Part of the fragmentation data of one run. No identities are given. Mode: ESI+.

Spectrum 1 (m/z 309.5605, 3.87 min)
117.0353 90
124.9917 81
135.0413 222
145.0282 200
161.0143 65
163.0383 999
164.0404 82
203.9966 256
205.0060 43
220.0278 50
222.0083 385
223.0103 51
237.0056 41
238.0391 80
240.0172 211
241.0223 40
255.0183 51
292.0090 42

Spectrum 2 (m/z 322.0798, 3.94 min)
117.0346 53
135.0444 248
145.0277 146
163.0387 999
273.0297 70

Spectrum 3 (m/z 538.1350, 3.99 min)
163.0381 231
317.0819 87
377.0878 64
535.1790 999
536.1830 459
538.1337 252

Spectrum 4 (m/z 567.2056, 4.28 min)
163.0386 450
164.0426 43
187.1453 23
207.0638 31
211.0733 18
215.1429 53
325.0920 35
387.1652 26
469.1438 28
567.2065 999

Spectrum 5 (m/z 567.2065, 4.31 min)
163.0383 999
164.0411 90
187.1470 167
215.1427 137
325.0930 50
567.2043 572

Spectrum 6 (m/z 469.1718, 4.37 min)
109.0286 45
127.0397 60
159.0264 56
163.0383 999
164.0430 113
177.0893 575
178.0936 70
219.1019 967
220.1056 89
335.0933 40

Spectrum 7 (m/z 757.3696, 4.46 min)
70.0664 42
183.1492 95
652.3001 48
652.8033 33
657.3119 95
657.8108 77
658.3127 53
682.8154 56
683.3171 42
683.8185 34
686.8298 38
691.8217 132
692.3215 90
692.8242 60
695.3497 33
700.8266 223
701.3278 163
701.8282 93
702.3322 43
734.3651 37
743.3707 233
743.8721 218
744.3724 125
744.8737 53
748.3651 95
748.8660 85
749.3629 61
757.3688 999

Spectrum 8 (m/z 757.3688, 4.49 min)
70.0666 55
183.1486 112
643.2996 38
652.2983 52
657.3110 118
657.8116 82
682.8154 75
683.3145 54
686.8273 49
691.8204 135
692.3247 116
692.8215 72
694.8444 43
695.3455 49
700.8264 269
701.3293 198
701.8291 115
702.3288 50
734.3698 41
734.8665 49
743.3721 273
743.8724 225
744.3733 146
744.8731 55
748.3641 101
748.8638 90
749.3671 61
757.3690 999

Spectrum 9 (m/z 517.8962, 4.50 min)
138.0598 53
145.0272 72
163.0382 999
164.0413 150
503.5469 74
515.2443 58
515.2911 68
517.8932 138

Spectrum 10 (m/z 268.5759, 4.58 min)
89.0378 60
117.0308 60
131.0844 48
135.0437 286
145.0286 162
145.1015 41
152.9854 58
159.0320 110
163.0384 999
164.0411 139
170.9955 86
177.0443 94
195.0569 102
207.0638 460
208.0687 111

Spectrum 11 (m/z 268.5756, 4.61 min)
89.0405 100
117.0332 167
135.0430 273
145.0292 230
163.0396 999
164.0421 113
170.9958 52
177.0447 74
179.0712 96
195.0499 132
207.0181 130
207.0647 637
208.0680 71

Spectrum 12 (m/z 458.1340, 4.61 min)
120.0806 77
135.0459 93
145.0292 107
163.0388 999
164.0426 162
195.0559 41
299.1089 106

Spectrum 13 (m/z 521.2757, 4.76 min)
163.0385 199
164.0424 61
307.1284 53
521.2711 999

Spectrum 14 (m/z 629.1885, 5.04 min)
135.0439 48
135.1138 45
163.0381 999
164.0411 136
177.0897 55
181.0479 53
219.1019 83
307.0872 56
325.0897 67
411.0880 161
495.1120 50
497.1226 107

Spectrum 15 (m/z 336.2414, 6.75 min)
81.0704 591
95.0872 356
109.1017 708
137.0937 380
137.1330 417
141.1251 427
229.0744 718
231.0890 999
245.2285 385
247.0848 474
319.1965 399
325.2053 685

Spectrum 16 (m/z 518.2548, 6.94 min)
104.1088 57
136.9305 93
154.9444 104
172.9520 78
184.0720 164
190.9606 79
308.2935 139
364.2532 101
382.2689 45
383.2691 46
444.2182 272
445.2241 82
462.2297 999
463.2303 298
464.2283 43
518.2556 492

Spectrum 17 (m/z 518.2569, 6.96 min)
172.9490 80
184.0713 74
190.9615 70
308.2936 114
364.2521 71
382.2650 51
444.2191 138
445.2234 45
462.2290 999
463.2339 222
518.2587 279

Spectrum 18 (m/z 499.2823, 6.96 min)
184.0718 132
195.0024 999
308.2945 345
309.2974 123
364.9696 45
462.2282 61

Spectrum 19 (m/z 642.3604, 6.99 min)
122.0598 71
140.0711 77
152.0681 89
170.0808 126
188.0907 394
206.1000 181
234.9928 54
250.0450 54
286.9923 142
294.0706 64
308.2935 82
339.2875 999
340.2905 239
463.2205 188
464.2233 58
475.2120 64
540.3036 95
558.3163 444
559.3213 116
606.3412 71
639.2919 43

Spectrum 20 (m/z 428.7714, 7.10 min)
81.0712 72
86.0975 54
104.1078 55
116.9859 54
124.9995 145
133.0657 123
181.0229 134
184.0716 532
216.9794 56
240.0995 823
241.1015 123
272.1535 63
317.1767 56
321.2055 140
333.1460 54
335.1894 392
336.1980 58
339.2191 999
340.2274 138
353.1989 307
354.2004 56
357.2329 413
358.2370 66

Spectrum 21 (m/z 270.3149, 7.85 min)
85.1020 140
270.3149 999

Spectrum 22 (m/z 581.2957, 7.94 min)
293.1043 36
419.2058 48
479.2301 120
521.2678 76
581.2927 999

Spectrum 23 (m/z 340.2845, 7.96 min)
81.0675 97
83.0852 77
95.0869 130
97.1029 89
107.0863 57
109.1016 155
119.0851 99
121.1004 58
123.1171 71
133.1006 73
137.0946 93
142.1581 309
147.1156 119
149.1332 102
154.1225 215
165.1276 64
172.1324 158
182.1852 64
195.0535 57
245.2257 102
263.2354 146
280.2621 883
281.2675 177
283.2635 103
298.2742 999
299.2762 160
322.2740 100
340.2863 554

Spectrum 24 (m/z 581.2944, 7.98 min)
343.2263 34
479.2244 107
480.2265 33
521.2693 54
581.2930 999

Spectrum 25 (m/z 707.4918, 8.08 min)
291.2284 23
707.4929 999

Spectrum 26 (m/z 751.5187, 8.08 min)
750.4991 98
751.5192 999

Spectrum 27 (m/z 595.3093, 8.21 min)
317.1853 19
405.1956 17
419.2047 24
493.2433 105
495.2523 20
507.2568 79
508.2488 32
521.2729 37
595.3089 999

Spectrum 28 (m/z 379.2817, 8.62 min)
130.9985 58
149.0077 39
167.0259 51
339.2226 163
340.2217 79
357.2374 46
379.2819 999

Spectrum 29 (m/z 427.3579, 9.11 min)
121.0651 79
149.0987 66
159.0825 73
161.1303 232
162.1323 54
207.1367 533
208.1437 55
215.1413 175
233.1510 106
301.2179 53
427.3565 999

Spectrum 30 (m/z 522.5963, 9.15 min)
184.0755 90
501.4391 39
519.4670 35
522.5969 999

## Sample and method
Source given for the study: food metagenome
MS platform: maXis
Sample: extract: ethanol-water; method: C18 reverse phase, positive ESI, maXis Impact HD; material: food
Data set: GFOP - Food - Plate1-26;28
